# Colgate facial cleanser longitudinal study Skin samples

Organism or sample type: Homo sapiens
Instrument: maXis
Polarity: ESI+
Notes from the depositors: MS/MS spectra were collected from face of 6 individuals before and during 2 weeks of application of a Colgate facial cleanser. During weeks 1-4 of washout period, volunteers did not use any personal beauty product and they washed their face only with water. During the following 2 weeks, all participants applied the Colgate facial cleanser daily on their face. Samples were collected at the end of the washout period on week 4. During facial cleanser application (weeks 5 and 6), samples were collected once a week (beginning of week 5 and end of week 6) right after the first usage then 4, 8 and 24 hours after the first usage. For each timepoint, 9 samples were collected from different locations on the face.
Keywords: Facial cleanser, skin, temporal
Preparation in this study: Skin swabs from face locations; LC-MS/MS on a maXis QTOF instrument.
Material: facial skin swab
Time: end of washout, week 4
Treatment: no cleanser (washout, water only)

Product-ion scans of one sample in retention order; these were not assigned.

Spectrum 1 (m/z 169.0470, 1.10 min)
mass/charge	169.0452	144.9520	151.0702	148.0195	151.1120	153.0019
RA	1000	241	219	209	140	79

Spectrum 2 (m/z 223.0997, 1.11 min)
mass/charge	177.1006	177.0464	176.1314	166.0833	159.9718	131.0444	154.0386	200.9700	171.0045
RA	1000	718	694	588	577	506	212	212	153

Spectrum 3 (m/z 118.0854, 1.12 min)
mass/charge	118.0855	99.9470
RA	1000	61

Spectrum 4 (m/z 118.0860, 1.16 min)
mass/charge	118.0857	102.0523
RA	1000	110

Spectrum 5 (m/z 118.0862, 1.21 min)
mass/charge	118.0869	118.0651	118.1226	117.0620
RA	1000	923	257	146

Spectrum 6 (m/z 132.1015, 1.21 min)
mass/charge	132.1002	113.0650	86.0943	113.9614
RA	1000	447	329	228

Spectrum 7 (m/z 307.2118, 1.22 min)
mass/charge	307.2107	223.1199	205.0963	260.1477	98.9876	286.1458	235.0355	153.0044	239.1194	188.0770	153.0908	289.2142	241.0324	177.0562	97.0633	290.1309	305.1656	105.0281	267.0399	273.0796	171.0154	194.0357	110.1026
RA	1000	394	369	369	286	272	219	213	209	195	185	153	146	143	139	139	139	132	118	118	105	94	80

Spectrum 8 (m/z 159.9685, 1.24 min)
mass/charge	159.9696	132.0782	115.9775	141.9568	128.9466	153.9547	113.9594	149.9784	102.9751
RA	1000	935	441	393	333	310	280	202	95

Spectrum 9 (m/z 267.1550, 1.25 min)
mass/charge	267.1572	249.1442	97.1039	120.0804	141.1544	227.1956	152.0153	185.1444	183.0961	250.0961	251.1310	224.1233	166.0865	160.9043	229.1224	249.1139
RA	1000	383	332	242	238	231	227	191	188	181	177	148	144	130	123	123

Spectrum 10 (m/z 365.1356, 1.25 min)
mass/charge	365.1307	188.0669	205.0955	161.0050	115.0876	297.1429	292.1341	277.1143	161.0580	279.0438	363.1517	341.1726	342.1691	142.0629	235.0830	342.0611	250.0657	191.0625	349.1377	341.0036	166.0913
RA	1000	392	373	181	179	155	129	127	125	125	121	104	104	97	97	82	80	78	71	63	45

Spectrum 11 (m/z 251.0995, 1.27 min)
mass/charge	251.1029	152.0293	206.0660	167.1153	226.9238	175.0772	211.0023	207.1074
RA	1000	143	130	109	109	95	76	44

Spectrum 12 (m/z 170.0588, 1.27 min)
mass/charge	170.0602	98.0582
RA	1000	50

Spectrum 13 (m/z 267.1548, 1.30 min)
mass/charge	267.1549	232.1381	95.0860	167.0920	165.1268	133.0893	249.0675	83.0253	245.0518	249.1522	251.2426	97.1037	207.0622	231.1202	186.0909	225.1058	137.0180	206.9380	173.0103	244.9089	244.0283	224.9253	241.1373
RA	1000	307	284	268	249	246	227	224	224	224	224	217	211	208	201	195	185	160	156	156	109	77	45

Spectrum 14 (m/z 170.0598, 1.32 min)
mass/charge	170.0621	151.0816
RA	1000	132

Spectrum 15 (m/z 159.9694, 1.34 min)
mass/charge	159.9706	116.9743	113.9638	158.0861	105.0662	132.1676	141.0899
RA	1000	532	513	351	299	247	188

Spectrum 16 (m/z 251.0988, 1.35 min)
mass/charge	153.0580	233.0625	206.0831	246.0997	233.1397	175.1226	133.0960
RA	1000	987	907	774	707	640	533

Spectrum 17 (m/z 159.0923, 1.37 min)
mass/charge	159.0940	113.0582	130.0906	131.9738	125.0005	141.0885	117.0568	97.9738	141.9597	114.0872	143.1054	106.9916
RA	1000	163	148	130	104	103	84	81	69	64	62	57

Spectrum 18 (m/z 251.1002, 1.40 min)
mass/charge	251.1025	173.0917	107.0847	248.0044	230.0022	154.9960	215.1470	83.0834	191.1838
RA	1000	117	111	105	85	73	72	67	61

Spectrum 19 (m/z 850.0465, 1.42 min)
mass/charge	807.9979	850.0433	675.9879	245.9366	808.9927	563.9681	236.9639	299.9319	248.9257	175.9916	227.9303	228.9054	696.0245	339.9361	543.9484
RA	1000	388	160	156	152	78	78	61	50	48	47	46	42	42	40

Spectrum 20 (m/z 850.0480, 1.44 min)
mass/charge	808.0015	850.0503	809.0132	675.9761	543.9619	431.9497	451.9535	245.9358
RA	1000	267	170	143	69	47	47	43

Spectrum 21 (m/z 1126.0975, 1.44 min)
mass/charge	205.0972	188.0706	922.0082	189.0736	206.1024	923.0071
RA	1000	493	355	97	88	70

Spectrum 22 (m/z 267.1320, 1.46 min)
mass/charge	95.0835	98.9853	176.1201	209.1223	139.1162	119.0882	249.1153	250.1032	257.0777	153.0892	252.1031	245.0357	212.9804	160.0890	220.0829	231.1061	113.0577	118.8925	155.0408
RA	1000	910	910	859	834	782	769	718	654	641	615	590	526	487	474	449	244	231	218

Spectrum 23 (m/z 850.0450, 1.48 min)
mass/charge	808.0005	850.0471	809.0089	675.9802	635.9626	391.9403	563.9686	451.9495	245.9344	299.9297	326.1813	471.9695	655.9469	695.9868	229.1558	253.9425
RA	1000	543	154	152	64	64	63	60	57	54	54	48	47	47	44	41

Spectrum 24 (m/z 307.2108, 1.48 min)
mass/charge	307.2080	239.1145	205.0951	93.0709	224.1163	223.1142	177.1558	159.0800	224.1323	230.1081	285.9455	121.0122	154.0001	245.0009	283.1586	194.9490	195.1311	305.1080	231.1358
RA	1000	224	195	188	188	154	144	141	136	123	116	113	111	103	95	90	90	87	46

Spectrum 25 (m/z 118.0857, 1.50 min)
mass/charge	118.0873	116.0525
RA	1000	101

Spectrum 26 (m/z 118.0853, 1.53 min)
mass/charge	118.0878	105.9334
RA	1000	51

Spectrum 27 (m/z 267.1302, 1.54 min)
mass/charge	229.1165	249.1157	233.1094	110.0687	85.0978	190.1350	207.0572	137.0898	197.0166	242.9737	244.0705	249.1466	221.0924	251.2357	172.0038	166.0884	115.9748	207.0250	191.1042	93.0667	153.1238	244.0305	213.1153	258.0870	175.1636	249.2538	120.0778
RA	1000	643	583	503	497	490	424	417	377	364	364	364	351	351	338	331	324	324	311	291	245	232	225	219	119	119	86

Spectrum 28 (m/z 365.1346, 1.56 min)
mass/charge	365.1400	269.1734	228.0707	280.0998	215.1238	291.0769	195.0629	248.1117	349.1443	183.1131	206.0849	266.0751	342.1853	243.1260	189.0320	363.2302	329.0230	167.0851	231.0948	251.0526	335.7639	343.1771
RA	1000	266	250	196	186	183	179	167	160	154	154	151	151	138	131	128	119	109	103	103	58	42

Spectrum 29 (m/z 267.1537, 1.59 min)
mass/charge	172.0116	249.1453	130.0513	253.0262	135.1209	127.0709	235.0677	207.0965	233.2380	191.1443	122.9829	197.2279	238.9147
RA	1000	1000	986	916	903	889	708	681	625	611	500	486	417

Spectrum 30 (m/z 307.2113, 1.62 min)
mass/charge	307.2119	173.0949	247.1228	223.1179	121.0169	289.2714	282.0472	171.0144	153.0044	234.1222	190.9864	193.1179	289.1387	137.0060	287.1451	262.2155	176.0592	305.0549	305.2430	260.0842	187.1648
RA	1000	192	165	158	134	124	119	117	112	112	109	97	97	92	90	88	85	85	83	75	61

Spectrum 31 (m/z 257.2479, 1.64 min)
mass/charge	257.2443	89.0604	153.1053	223.1285	125.0950	135.1683	126.0991	167.1573	164.1551	138.0973	163.0731	182.0451	183.1151	99.1181	239.1559	220.2109	97.0610	103.0755	215.1958	241.1460	201.1815	251.0604
RA	1000	130	128	107	105	99	93	85	79	71	71	68	68	65	63	61	54	53	51	49	43	43

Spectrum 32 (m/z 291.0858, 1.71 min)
mass/charge	139.0378	123.0439	140.0411	130.0691	274.1111	239.1068	231.0981	115.0535	250.9956	106.0903	149.1030	158.0498	181.9945	246.1211	266.0248	188.0706	213.1134	207.1002	286.0479	250.9686	163.0685	99.0407	289.0863	172.0093	289.1290	222.0706	193.0683	289.2161
RA	1000	590	370	361	326	313	295	286	286	282	273	260	260	251	251	225	220	216	216	207	189	185	167	159	159	154	150	145

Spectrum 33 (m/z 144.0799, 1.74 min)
mass/charge	144.0807	121.9673	98.1033	84.0444	102.9749	125.9845	97.1038
RA	1000	558	347	332	322	322	171

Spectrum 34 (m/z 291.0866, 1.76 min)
mass/charge	291.0827	123.0455	139.0395	289.0897	169.0525	207.0656	141.0425	182.0769	161.0566	173.1088	235.1225	289.1642	155.0672	155.0819	188.0646	245.1154	231.1782	137.0056	205.0907	236.0843	289.1843	176.0481	173.0116	147.0424	199.0621	141.0576	272.1858	203.0787
RA	1000	843	730	412	244	238	203	191	186	186	180	174	171	165	165	159	156	154	154	154	154	151	148	145	145	139	139	136

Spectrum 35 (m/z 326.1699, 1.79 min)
mass/charge	326.1671	285.2871	208.1519	282.1757	294.0862	308.1492	324.1906	309.1408	308.2082	191.0737	129.1021	211.0434	292.1931	110.0664	176.0752	286.2863	213.1204	235.1425	241.0586	176.1093	193.0551	294.1787	302.0676	163.0959	307.1216	213.1526	165.9749	285.1104
RA	1000	465	420	420	405	350	345	330	320	285	280	270	270	250	250	245	240	240	240	230	230	220	215	205	205	200	190	190

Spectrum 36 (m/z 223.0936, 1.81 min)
mass/charge	223.0961	215.0281	169.0465	105.0517	193.0892	159.0888	197.1036	159.9719	176.0740	171.0205	181.0784	185.0791
RA	1000	165	133	123	120	106	93	83	76	74	70	47

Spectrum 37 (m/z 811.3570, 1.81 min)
mass/charge	811.3549	211.1174	267.1067	508.2580	413.1787	719.9316	283.9296	274.1061	428.1153	229.1554	213.0835	536.2462	440.1824	350.1062	411.0885	622.0948	383.2242	666.3077	290.0554	442.0763	269.9769	508.2931	609.0676	241.1202	639.9995	677.1175	327.9755	602.2730
RA	1000	209	202	148	145	116	102	98	98	96	95	95	88	82	82	82	79	77	75	75	73	73	73	68	68	68	64	64

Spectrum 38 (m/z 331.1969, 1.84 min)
mass/charge	149.0581	267.2729	215.0937	212.1001	197.1333	250.1601	307.2165	245.0294	259.0976	200.1769	176.0863	201.1270	329.2006	211.1498	211.1292	118.0892	228.0968	262.0290	281.0075	317.1884	315.1864	283.1089	291.9425	252.2404	329.1378	266.1485	309.2026	188.0314
RA	1000	320	241	237	234	234	227	216	212	205	194	194	183	180	176	158	147	147	147	144	140	122	119	108	101	97	90	86

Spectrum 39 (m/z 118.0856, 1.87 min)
mass/charge	118.0866	118.1261	117.0914	117.0716
RA	1000	326	126	122

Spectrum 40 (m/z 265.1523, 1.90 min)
mass/charge	265.1488	120.0798	249.1519	223.0898	181.0235	95.0800	209.1143	189.1317	166.0807	205.0821	263.1417	242.1670	159.0812	190.1313	231.1476	139.1134	195.0202	231.2135	229.1061
RA	1000	407	216	196	149	139	134	126	124	120	108	106	83	83	83	81	81	79	73

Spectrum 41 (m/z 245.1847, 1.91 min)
mass/charge	132.0241	146.0635	192.9738	198.1471	229.1421	199.0826	211.1285	210.0479	171.1024	199.1883	209.1485	188.0750	221.0616	241.0607
RA	1000	944	866	756	745	689	689	667	611	556	544	500	478	222

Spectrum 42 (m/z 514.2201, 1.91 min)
mass/charge	235.0950	148.0615	183.1162	326.1445	267.1155	217.0815	110.0682	225.1046	308.1446	369.1700	280.0229	301.1497	236.1075	243.0688	337.0897	298.1393	162.0667	166.0605	496.3269	440.6925	238.1272	394.1436	236.0718	290.1185	239.1092	292.0916	440.2149	199.0671
RA	1000	702	517	389	379	249	244	241	236	212	199	180	170	167	165	160	158	158	158	155	153	153	150	148	145	143	143	138

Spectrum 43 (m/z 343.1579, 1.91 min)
mass/charge	163.0734	341.1736	229.1554	110.0622	172.0766	177.1138	343.1555	327.2085	164.0859	156.0854	305.1731	166.0560	175.1021	197.1320	307.1891	181.1617	250.0939	326.1652	337.1478	317.1991	319.0662	105.0369	235.1283	190.0957	212.1007	205.0843	245.0770	253.0991
RA	1000	329	326	205	202	190	190	184	179	173	173	167	161	161	161	158	158	153	153	147	138	133	124	121	115	112	112	109

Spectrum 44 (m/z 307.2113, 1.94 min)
mass/charge	307.2121	223.1169	171.0146	161.0977	210.0444	262.0863	120.0666	305.1541	243.0770	185.0434	215.0163	256.1426	189.0996	152.9935	229.0998	136.0615	165.0592	185.0790	235.1146	177.0052	240.0913	289.2694	287.2824	121.0113	233.0665	239.1160	182.0805	225.1071
RA	1000	633	552	411	379	363	343	298	294	278	274	274	250	246	238	222	218	218	218	210	206	202	198	185	185	181	173	173

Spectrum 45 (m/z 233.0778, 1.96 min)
mass/charge	233.0779	136.0718	139.0696	91.0513	228.0542	196.1152	184.0711	231.0897	113.0948	157.0941	229.0664	127.0476	221.0199	160.0931
RA	1000	219	159	156	156	149	129	127	117	117	117	110	102	49

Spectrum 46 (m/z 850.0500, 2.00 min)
mass/charge	808.0029	850.0480	675.9749	808.9946	563.9630	523.9552	359.9412	211.9909	696.0251	731.8368	259.9413	317.9383	561.9636	225.0428	292.9220	321.9321
RA	1000	423	232	163	96	63	60	58	56	53	52	52	47	42	42	41

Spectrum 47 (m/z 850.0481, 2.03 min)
mass/charge	808.0023	850.0474	809.0071	675.9930	655.9710	319.9356	563.9891	810.0102
RA	1000	358	172	171	94	58	55	51

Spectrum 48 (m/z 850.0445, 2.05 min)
mass/charge	808.0049	809.0040	850.0536	675.9861	563.9653	451.9582	471.9665	256.9716	411.9474	339.9396	299.9263	676.9977	213.1136	432.2232	544.9645
RA	1000	233	221	132	106	94	68	58	58	55	55	44	41	41	40

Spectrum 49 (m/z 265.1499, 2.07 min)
mass/charge	265.1534	247.1308	121.0822	95.0501	159.0786	120.0831	166.0894	203.1102	125.0954	229.1190	170.1104	191.0663	237.1294	211.1160	135.0803	211.0869	227.1755	171.0827	93.0339	202.1372	219.1453	141.9694	199.0917	212.1148	248.1305	116.0687	179.0954	183.1069
RA	1000	168	141	125	118	115	115	115	108	103	97	95	91	88	80	78	78	77	76	73	73	72	72	72	69	68	68	68

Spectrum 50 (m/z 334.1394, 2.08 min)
mass/charge	188.0709	334.1356	167.0683	225.1028	205.0963	149.0580	137.0604	271.1043	316.1223	173.1263	275.1095	134.0821	184.1484	189.0744	269.1587	153.0560	197.0110	162.0725	201.1243	227.0957	146.0688	171.1148	229.0836	332.1862	215.1376	156.0279	143.9719	226.1040
RA	1000	958	355	345	343	224	223	189	179	168	145	116	110	107	103	101	100	98	95	95	94	94	91	91	88	85	84	84

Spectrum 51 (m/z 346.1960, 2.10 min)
mass/charge	185.0809	346.1984	153.0547	227.1797	163.0376	215.1081	116.0686	214.1194	233.1164	193.0466	329.2397	186.0843	327.0762	162.0733	327.2150	169.1303	233.0640	167.0622
RA	1000	156	129	101	83	78	76	75	67	64	62	61	60	49	43	43	42	41
